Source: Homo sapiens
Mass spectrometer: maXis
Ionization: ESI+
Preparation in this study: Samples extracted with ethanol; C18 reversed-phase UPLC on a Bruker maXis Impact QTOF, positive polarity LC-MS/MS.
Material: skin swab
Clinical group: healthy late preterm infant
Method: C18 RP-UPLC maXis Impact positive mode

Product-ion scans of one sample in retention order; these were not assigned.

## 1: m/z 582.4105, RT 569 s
m/e = 579.3549, 580.3578, 580.4428, 582.4103
Int. = 86, 50, 30, 1000

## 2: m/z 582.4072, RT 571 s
m/e = 579.3553, 580.3610, 582.4094
Int. = 181, 78, 1000

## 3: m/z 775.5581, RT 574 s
m/e = 117.0924, 175.1342, 233.1763, 389.2552, 447.2962, 505.3392, 563.3804, 621.4236, 679.4636, 737.5063
Int. = 1000, 728, 449, 969, 890, 920, 817, 813, 498, 654

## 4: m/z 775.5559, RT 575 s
m/e = 117.0926, 175.1341, 233.1771, 389.2542, 447.2965, 505.3416, 563.3823, 621.4241, 679.4682, 737.5060
Int. = 783, 631, 382, 924, 861, 1000, 842, 628, 660, 400

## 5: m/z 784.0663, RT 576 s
m/e = 117.0908, 175.1350, 186.1232, 233.1735, 389.2567, 447.2987, 505.3353, 563.3837, 621.4263, 679.4658
Int. = 887, 682, 572, 410, 1000, 957, 708, 895, 762, 477

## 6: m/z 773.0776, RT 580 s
m/e = 115.0758, 117.0916, 175.1340, 389.2531, 447.2951, 505.3389, 563.3799, 621.4194, 679.4627, 771.5225
Int. = 376, 416, 390, 384, 519, 538, 328, 379, 400, 1000

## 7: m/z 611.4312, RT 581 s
m/e = 423.3079, 423.3659, 424.3677, 609.4778, 611.4304
Int. = 27, 206, 54, 23, 1000

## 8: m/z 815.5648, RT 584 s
m/e = 117.0922, 157.1050, 337.1055, 389.2519, 448.3026, 505.3393, 563.3827, 621.4279, 679.4631, 815.5684
Int. = 14, 18, 16, 16, 14, 25, 25, 15, 15, 1000

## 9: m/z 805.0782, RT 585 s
m/e = 117.0924, 175.1328, 186.1260, 389.2543, 447.2961, 505.3385, 563.3822, 621.4193, 679.4686, 737.5104
Int. = 921, 426, 348, 608, 1000, 779, 751, 570, 588, 346

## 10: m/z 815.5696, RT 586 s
m/e = 186.1218, 337.1073, 389.2557, 447.2957, 505.3377, 563.3867, 621.4287, 737.5049, 795.5512, 815.5677
Int. = 10, 16, 18, 25, 16, 12, 25, 11, 17, 1000

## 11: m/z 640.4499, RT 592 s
m/e = 325.1996, 337.1063, 411.3636, 640.4498
Int. = 73, 63, 51, 1000

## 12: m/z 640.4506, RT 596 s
m/e = 325.2022, 337.1075, 411.3636, 637.4059, 640.4467
Int. = 104, 97, 43, 47, 1000

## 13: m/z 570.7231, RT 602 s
m/e = 155.0801, 174.0730, 175.0710, 203.0939, 204.0921, 232.1196, 233.1137, 307.1049, 365.1446, 570.7215
Int. = 48, 72, 41, 47, 45, 76, 66, 40, 37, 1000

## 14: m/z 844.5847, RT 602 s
m/e = 117.0918, 186.1261, 215.1504, 389.2542, 447.2961, 505.3412, 563.3813, 621.4339, 679.4694, 844.5878
Int. = 25, 16, 18, 15, 34, 22, 16, 18, 23, 1000

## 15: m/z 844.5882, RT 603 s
m/e = 117.0901, 157.1040, 175.1357, 186.1260, 215.1430, 447.2982, 505.3393, 563.3833, 679.4661, 844.5868
Int. = 18, 14, 16, 16, 17, 21, 36, 15, 14, 1000

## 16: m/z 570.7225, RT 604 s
m/e = 155.0838, 174.0721, 203.0944, 232.1178, 423.1929, 570.7216
Int. = 67, 67, 78, 68, 69, 1000

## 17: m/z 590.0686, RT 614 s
m/e = 155.0807, 174.0727, 175.0650, 204.0922, 232.1146, 233.1137, 249.0601, 291.1521, 307.0988, 590.0693
Int. = 30, 52, 26, 26, 30, 20, 21, 20, 20, 1000

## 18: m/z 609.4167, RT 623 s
m/e = 155.0807, 203.0906, 232.1165, 423.1900, 438.2870, 438.7963, 447.2950, 505.3401, 563.3875, 609.4171
Int. = 20, 24, 20, 17, 26, 22, 31, 30, 23, 1000

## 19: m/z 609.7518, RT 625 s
m/e = 174.0741, 175.1336, 203.0955, 232.1146, 247.0506, 389.2559, 447.3006, 496.3330, 563.3757, 609.7515
Int. = 40, 19, 21, 18, 16, 24, 20, 18, 23, 1000

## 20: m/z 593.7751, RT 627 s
m/e = 87.0450, 108.0860, 115.0764, 117.0898, 137.1075, 175.1332, 389.2543, 447.2917, 505.3389, 563.3783
Int. = 317, 1000, 330, 471, 302, 429, 415, 384, 470, 273

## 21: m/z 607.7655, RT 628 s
m/e = 155.0796, 175.0694, 203.0927, 204.0917, 232.1132, 261.1335, 438.2870, 496.3325, 505.3362, 563.3820
Int. = 1000, 501, 606, 354, 601, 421, 562, 468, 385, 499

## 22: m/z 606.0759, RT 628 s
m/e = 117.0915, 174.0751, 331.2148, 389.2519, 409.2701, 438.2887, 438.7933, 447.2965, 467.8156, 505.3388
Int. = 468, 703, 406, 779, 596, 401, 447, 1000, 596, 653

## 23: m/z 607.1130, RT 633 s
m/e = 87.0444, 99.0828, 115.0755, 117.0915, 137.1066, 157.1239, 174.0746, 175.1339, 233.1801, 261.1311
Int. = 376, 383, 471, 1000, 361, 475, 361, 823, 301, 297

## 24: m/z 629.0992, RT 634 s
m/e = 155.0807, 157.1270, 203.0948, 286.8871, 409.2697, 505.3424, 629.0988
Int. = 25, 25, 28, 71, 39, 28, 1000

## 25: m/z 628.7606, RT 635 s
m/e = 115.0784, 155.0792, 233.1153, 447.2970, 467.3065, 505.3379, 621.4249, 625.3870, 626.0430, 628.7631
Int. = 16, 26, 18, 25, 19, 30, 19, 22, 18, 1000

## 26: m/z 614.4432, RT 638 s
m/e = 108.0861, 115.0756, 117.0928, 137.1071, 166.1299, 175.1337, 389.2526, 447.2918, 505.3374, 563.3824
Int. = 1000, 329, 468, 508, 454, 562, 355, 345, 447, 414

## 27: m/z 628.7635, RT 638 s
m/e = 117.0940, 203.0895, 232.1192, 261.1367, 380.2476, 389.2498, 438.2924, 505.3376, 563.3857, 628.7623
Int. = 24, 19, 23, 17, 20, 27, 24, 21, 17, 1000

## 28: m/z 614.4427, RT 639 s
m/e = 108.0860, 115.0763, 117.0905, 137.1074, 157.1233, 175.1345, 233.1740, 389.2526, 447.2951, 563.3809
Int. = 959, 384, 1000, 474, 483, 550, 386, 449, 417, 542

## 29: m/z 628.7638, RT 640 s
m/e = 174.0714, 175.1325, 203.0929, 204.0929, 438.2937, 467.3131, 496.3326, 563.3812, 621.4213, 628.7629
Int. = 29, 19, 19, 19, 24, 18, 19, 21, 24, 1000

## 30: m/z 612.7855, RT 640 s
m/e = 87.0441, 99.0808, 108.0864, 117.0915, 137.1075, 157.1217, 175.1335, 389.2553, 447.2980, 505.3367
Int. = 330, 346, 1000, 668, 488, 315, 451, 332, 360, 484

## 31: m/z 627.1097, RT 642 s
m/e = 174.0733, 175.0695, 232.1137, 389.2534, 438.2873, 505.3377, 623.0372, 624.0397, 624.3956, 625.0389
Int. = 149, 121, 130, 106, 117, 139, 116, 1000, 105, 108

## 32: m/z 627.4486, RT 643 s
m/e = 155.0803, 232.1138, 389.2568, 438.2909, 505.3362, 542.0084, 563.3831, 621.4190, 624.0363, 625.0405
Int. = 175, 240, 174, 146, 172, 148, 143, 145, 1000, 223

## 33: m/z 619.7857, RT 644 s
m/e = 331.9565, 393.9716, 413.9806, 415.9751, 455.9885, 475.9967, 477.9918, 540.0091, 541.0104, 558.0200
Int. = 77, 160, 132, 129, 167, 213, 364, 1000, 108, 349

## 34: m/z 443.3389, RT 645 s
m/e = 399.2407, 441.3234, 443.3373
Int. = 54, 97, 1000

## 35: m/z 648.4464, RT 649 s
m/e = 337.1062, 389.2501, 409.2682, 438.7945, 447.2970, 467.3105, 505.3453, 583.3872, 621.4171, 648.4426
Int. = 261, 25, 23, 21, 55, 30, 24, 21, 20, 1000

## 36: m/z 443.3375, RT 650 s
m/e = 133.9736, 259.0341, 389.1704, 443.3376
Int. = 61, 55, 60, 1000

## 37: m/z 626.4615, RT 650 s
m/e = 478.9928, 541.0135, 622.0319, 623.0355, 623.3860, 624.0372
Int. = 34, 95, 37, 1000, 41, 261

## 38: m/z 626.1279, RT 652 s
m/e = 117.0908, 478.9950, 540.0106, 541.0143, 559.0243, 622.0320, 623.0359, 623.3866, 624.0383
Int. = 40, 32, 36, 114, 44, 99, 1000, 31, 177

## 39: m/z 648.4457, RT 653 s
m/e = 337.1060, 389.2534, 409.2701, 438.2887, 447.2921, 496.3322, 505.3388, 563.3812, 621.4207, 648.4446
Int. = 101, 26, 22, 21, 32, 18, 19, 22, 26, 1000

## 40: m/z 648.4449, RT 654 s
m/e = 337.1067, 389.2504, 409.2698, 438.2903, 447.2968, 467.3109, 505.3369, 563.3759, 621.4172, 648.4449
Int. = 101, 24, 28, 30, 38, 20, 27, 26, 23, 1000

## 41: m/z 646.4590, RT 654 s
m/e = 203.0952, 337.1060, 389.2585, 409.2684, 438.2877, 447.2957, 496.3310, 505.3387, 563.3812, 621.4267
Int. = 570, 741, 895, 557, 677, 1000, 593, 759, 696, 591

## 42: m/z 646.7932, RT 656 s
m/e = 174.0726, 337.1056, 389.2481, 409.2704, 447.2986, 467.3139, 496.3378, 505.3403, 563.3807, 621.4255
Int. = 413, 1000, 438, 588, 525, 390, 390, 484, 410, 376

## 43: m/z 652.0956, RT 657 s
m/e = 337.1077, 338.1070, 648.1118, 648.4451, 648.7795, 649.1130, 649.4451, 649.7782
Int. = 304, 61, 59, 841, 1000, 624, 198, 91

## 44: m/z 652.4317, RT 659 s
m/e = 261.1384, 337.1055, 338.1074, 621.4218, 648.4464, 648.7765, 649.1124, 649.4476, 649.7811, 650.1193
Int. = 57, 1000, 140, 85, 176, 857, 997, 380, 104, 64

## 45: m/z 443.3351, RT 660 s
m/e = 333.1111, 389.1664, 441.3260, 443.3360
Int. = 49, 52, 50, 1000

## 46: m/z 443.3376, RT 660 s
m/e = 133.9723, 333.1122, 399.2408, 441.3223, 443.3360
Int. = 57, 51, 50, 64, 1000

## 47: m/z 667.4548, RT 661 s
m/e = 261.1399, 337.1021, 389.2541, 445.2651, 505.3372, 563.3755, 667.4573
Int. = 54, 48, 58, 49, 54, 51, 1000

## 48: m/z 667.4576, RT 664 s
m/e = 186.1255, 409.2662, 438.2879, 445.2829, 505.3314, 525.3649, 563.3802, 621.4246, 664.4863, 667.4572
Int. = 21, 28, 39, 22, 40, 22, 31, 22, 20, 1000

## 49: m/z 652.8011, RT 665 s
m/e = 108.0845, 117.0913, 137.1055, 175.1337, 337.1063, 338.1087, 447.2950, 505.3305, 649.1152, 649.4451
Int. = 238, 128, 179, 122, 1000, 238, 102, 115, 140, 157

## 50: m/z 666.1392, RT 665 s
m/e = 186.1243, 409.2668, 438.2963, 447.2976, 467.3132, 467.8085, 505.3329, 563.3789, 621.4195, 663.4727
Int. = 597, 896, 876, 1000, 500, 487, 740, 763, 793, 590

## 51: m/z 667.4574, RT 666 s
m/e = 380.2491, 389.2496, 409.2695, 438.2917, 447.2963, 467.3126, 505.3427, 563.3790, 621.4197, 667.4566
Int. = 21, 24, 27, 17, 23, 16, 25, 25, 16, 1000

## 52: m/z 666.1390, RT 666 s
m/e = 351.2252, 389.2506, 409.2701, 438.2930, 447.2929, 467.3055, 496.3298, 505.3388, 621.4243, 663.4697
Int. = 646, 625, 859, 559, 739, 549, 515, 574, 793, 1000

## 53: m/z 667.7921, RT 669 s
m/e = 117.0915, 380.2469, 389.2517, 409.2698, 438.2880, 447.2969, 467.3098, 496.3314, 621.4197, 667.7914
Int. = 31, 23, 26, 26, 33, 34, 24, 33, 30, 1000

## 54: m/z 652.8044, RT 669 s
m/e = 108.0869, 117.0914, 137.1072, 157.1222, 175.1318, 337.1064, 338.1112, 447.2935, 505.3311, 563.3760
Int. = 448, 245, 146, 172, 201, 1000, 199, 146, 165, 140

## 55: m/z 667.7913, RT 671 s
m/e = 380.2463, 409.2661, 438.2888, 447.2937, 467.3094, 505.3352, 525.3607, 563.3787, 621.4255, 667.7919
Int. = 19, 22, 22, 31, 24, 20, 15, 20, 18, 1000

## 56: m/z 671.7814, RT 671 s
m/e = 174.0732, 286.8880, 307.1011, 621.4230, 667.7954, 668.1252, 668.4628, 668.7917, 669.1259, 669.4739
Int. = 40, 39, 55, 37, 89, 1000, 939, 443, 113, 47

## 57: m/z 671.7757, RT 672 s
m/e = 286.8870, 563.3790, 621.4175, 667.7986, 668.1240, 668.4601, 668.7943, 669.1286, 669.4335
Int. = 34, 36, 31, 117, 1000, 695, 370, 98, 37

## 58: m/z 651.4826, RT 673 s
m/e = 87.0455, 108.0873, 117.0906, 175.1328, 337.1046, 338.1071, 389.2549, 447.2932, 505.3363, 621.4182
Int. = 149, 300, 245, 217, 1000, 197, 213, 169, 160, 201

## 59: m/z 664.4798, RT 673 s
m/e = 351.2288, 409.2708, 438.2886, 447.2942, 467.3087, 467.8147, 496.3321, 505.3345, 563.3781, 621.4196
Int. = 762, 1000, 729, 794, 960, 617, 978, 592, 585, 553

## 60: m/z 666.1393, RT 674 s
m/e = 117.0931, 232.1139, 389.2533, 409.2694, 438.2897, 447.2950, 467.3098, 505.3321, 563.3729, 621.4148
Int. = 451, 444, 447, 554, 930, 1000, 577, 758, 549, 568

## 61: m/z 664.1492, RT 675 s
m/e = 389.2527, 409.2691, 438.2892, 438.7928, 447.2950, 467.3080, 496.3286, 505.3360, 525.3533, 563.3825
Int. = 925, 1000, 923, 559, 780, 858, 595, 680, 689, 543

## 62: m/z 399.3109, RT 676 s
m/e = 115.9656, 147.1168, 248.0714, 264.1017, 324.6553, 352.6792, 353.1820, 353.6769, 397.2974, 399.3098
Int. = 56, 75, 75, 51, 47, 148, 55, 56, 41, 1000

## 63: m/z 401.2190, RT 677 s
m/e = 116.9740, 147.1195, 248.0704, 250.0664, 264.1018, 271.1058, 352.6811, 353.1869, 353.6755, 399.3112
Int. = 68, 64, 70, 67, 84, 101, 285, 164, 126, 1000

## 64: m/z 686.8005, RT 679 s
m/e = 174.0718, 175.0740, 337.1058, 409.2699, 447.2915, 496.3295, 525.3531, 621.4230, 679.4633, 686.8014
Int. = 35, 48, 49, 64, 67, 36, 38, 52, 46, 1000

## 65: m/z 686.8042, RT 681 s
m/e = 380.2484, 389.2516, 409.2671, 447.2927, 467.8126, 496.3427, 563.3804, 621.4253, 679.4715, 686.8027
Int. = 59, 57, 58, 46, 35, 36, 55, 44, 41, 1000

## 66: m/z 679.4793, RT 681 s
m/e = 337.1073, 338.1071, 365.1366, 366.1430, 409.2759, 438.2779, 467.8110, 505.3428, 677.1242, 677.4557
Int. = 419, 105, 1000, 241, 137, 99, 98, 99, 156, 182

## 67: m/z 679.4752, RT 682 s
m/e = 337.1059, 365.1379, 366.1424, 389.2502, 409.2677, 438.2946, 447.2951, 467.3099, 677.1251, 677.4536
Int. = 491, 1000, 272, 111, 131, 158, 151, 137, 161, 123

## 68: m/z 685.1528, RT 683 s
m/e = 99.0814, 351.2236, 409.2652, 438.2867, 447.2930, 467.3102, 505.3386, 563.3794, 621.4169, 679.4628
Int. = 451, 451, 586, 499, 628, 802, 763, 530, 480, 1000

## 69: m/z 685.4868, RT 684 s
m/e = 186.1249, 438.2862, 447.2951, 467.3090, 496.3319, 525.3493, 554.3734, 563.3817, 621.4195, 679.4619
Int. = 491, 745, 948, 626, 963, 594, 482, 528, 579, 1000

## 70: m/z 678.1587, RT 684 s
m/e = 337.1050, 365.1375, 366.1449, 380.2473, 389.2525, 409.2666, 438.2909, 447.2949, 467.3117, 525.3507
Int. = 564, 1000, 336, 193, 178, 169, 204, 223, 273, 269

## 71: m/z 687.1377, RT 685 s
m/e = 380.2447, 389.2547, 409.2691, 438.2907, 447.2947, 467.3101, 563.3828, 621.4237, 679.4603, 687.1382
Int. = 23, 25, 31, 42, 26, 25, 33, 25, 24, 1000

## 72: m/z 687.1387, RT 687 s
m/e = 409.2670, 438.2901, 438.7926, 447.2925, 467.3080, 505.3385, 563.3765, 621.4211, 679.4645, 687.1389
Int. = 41, 28, 29, 41, 26, 24, 29, 23, 32, 1000

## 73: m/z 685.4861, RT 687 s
m/e = 117.0926, 389.2527, 409.2680, 438.7886, 447.2959, 467.3127, 496.3317, 505.3324, 621.4220, 679.4627
Int. = 721, 961, 722, 693, 1000, 928, 875, 724, 741, 700

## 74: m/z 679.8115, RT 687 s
m/e = 337.1058, 365.1367, 366.1398, 380.2482, 389.2534, 409.2685, 438.2935, 467.3119, 505.3333, 563.3831
Int. = 495, 1000, 216, 215, 255, 316, 312, 397, 280, 180

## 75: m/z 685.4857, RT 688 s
m/e = 380.2451, 389.2543, 409.2697, 438.2873, 438.7905, 447.2943, 467.3122, 496.3305, 621.4197, 679.4667
Int. = 769, 880, 665, 972, 604, 903, 828, 1000, 646, 782

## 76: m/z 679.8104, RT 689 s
m/e = 117.0917, 337.1059, 365.1380, 366.1403, 389.2521, 409.2718, 438.2903, 447.2931, 467.3078, 496.3310
Int. = 228, 430, 1000, 201, 240, 331, 290, 322, 350, 239

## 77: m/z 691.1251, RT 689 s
m/e = 687.1383, 687.4742, 687.8065, 688.1392, 688.4762
Int. = 162, 1000, 667, 391, 104

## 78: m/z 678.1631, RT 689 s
m/e = 337.1066, 365.1386, 366.1412, 380.2479, 409.2694, 438.2884, 447.2939, 467.3098, 496.3319, 505.3348
Int. = 459, 1000, 235, 208, 264, 329, 232, 253, 376, 191

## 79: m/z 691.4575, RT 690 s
m/e = 174.0732, 203.0940, 423.1966, 621.4219, 687.1482, 687.4749, 687.8079, 688.1398, 688.4763, 688.8091
Int. = 76, 75, 67, 73, 63, 241, 1000, 729, 239, 67

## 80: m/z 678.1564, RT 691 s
m/e = 337.1070, 365.1372, 366.1413, 380.2458, 389.2561, 409.2681, 438.2895, 447.2962, 467.3085, 496.3305
Int. = 400, 1000, 169, 227, 203, 317, 203, 191, 284, 195

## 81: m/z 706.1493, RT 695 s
m/e = 175.1357, 365.1381, 366.1435, 380.2466, 409.2701, 438.2890, 496.8338, 621.4161, 706.1490
Int. = 46, 1000, 214, 50, 85, 47, 68, 42, 948

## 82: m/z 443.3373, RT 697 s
m/e = 315.0992, 371.1603, 389.1759, 399.2358, 441.3224, 443.3380
Int. = 70, 43, 43, 54, 88, 1000

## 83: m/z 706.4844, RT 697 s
m/e = 117.0925, 351.2239, 365.1378, 366.1419, 409.2661, 438.2968, 467.3033, 525.3547, 621.4182, 706.4852
Int. = 38, 35, 420, 70, 40, 65, 41, 52, 35, 1000

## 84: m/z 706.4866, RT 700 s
m/e = 365.1368, 366.1406, 380.2521, 389.2550, 409.2685, 447.2929, 467.8150, 505.3418, 679.4589, 706.4861
Int. = 242, 66, 37, 35, 44, 33, 29, 43, 34, 1000

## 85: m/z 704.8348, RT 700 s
m/e = 117.0910, 365.1367, 366.1418, 380.2464, 409.7668, 438.2872, 467.3071, 496.3345, 621.4238, 679.4693
Int. = 103, 1000, 165, 120, 103, 128, 120, 181, 122, 113

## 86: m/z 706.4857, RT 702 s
m/e = 365.1379, 366.1396, 380.2469, 447.2966, 467.3121, 496.3309, 525.3549, 621.4246, 679.4678, 706.4855
Int. = 136, 34, 31, 29, 40, 40, 40, 36, 32, 1000

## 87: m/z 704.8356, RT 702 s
m/e = 365.1387, 366.1329, 380.2418, 389.2523, 438.2920, 447.2915, 467.3112, 505.3397, 621.4166, 679.4676
Int. = 1000, 183, 193, 223, 298, 188, 431, 217, 324, 262

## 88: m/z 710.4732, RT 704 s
m/e = 365.1363, 366.1390, 706.4863, 706.8198, 707.1539, 707.4907, 707.8221, 708.1577
Int. = 267, 88, 151, 1000, 768, 395, 93, 64

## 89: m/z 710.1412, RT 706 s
m/e = 365.1354, 366.1404, 706.1478, 706.4858, 706.8189, 707.1544, 707.4904, 707.8242
Int. = 121, 33, 80, 1000, 978, 601, 198, 96

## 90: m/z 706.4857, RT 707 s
m/e = 365.1378, 409.2694, 438.2878, 447.2964, 467.3138, 496.3321, 505.3366, 525.3488, 679.4599, 706.4850
Int. = 85, 36, 38, 30, 40, 27, 21, 19, 28, 1000

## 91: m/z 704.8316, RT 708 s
m/e = 365.1366, 380.2463, 389.2539, 409.2675, 438.2913, 447.2949, 467.3113, 496.3290, 525.3505, 621.4246
Int. = 1000, 317, 361, 577, 472, 420, 485, 356, 365, 382

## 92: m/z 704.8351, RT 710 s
m/e = 365.1383, 389.2534, 409.2663, 438.2898, 447.2939, 467.3110, 505.3367, 563.3814, 621.4226, 679.4606
Int. = 1000, 294, 334, 321, 405, 335, 324, 293, 365, 479

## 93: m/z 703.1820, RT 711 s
m/e = 365.1389, 389.2490, 409.2675, 438.2894, 447.2969, 467.3080, 496.3318, 525.3531, 621.4180, 679.4631
Int. = 1000, 505, 865, 911, 647, 655, 745, 524, 584, 532

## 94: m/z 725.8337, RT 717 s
m/e = 244.1659, 365.1437, 371.2411, 380.2423, 389.2542, 409.2662, 438.7888, 467.3102, 525.8446, 725.8313
Int. = 40, 30, 31, 37, 31, 34, 33, 33, 45, 1000

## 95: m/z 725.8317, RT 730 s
m/e = 226.9552, 380.2437, 409.2595, 447.2997, 467.3090, 467.8101, 496.3337, 525.3546, 706.4699, 725.8306
Int. = 14, 24, 10, 11, 15, 13, 12, 11, 11, 1000

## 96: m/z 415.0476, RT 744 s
m/e = 105.0335, 149.0592, 150.0615, 150.9830, 176.9989, 195.0098, 212.9857, 239.0002, 265.0165, 283.0263
Int. = 255, 1000, 90, 154, 43, 95, 102, 163, 48, 236
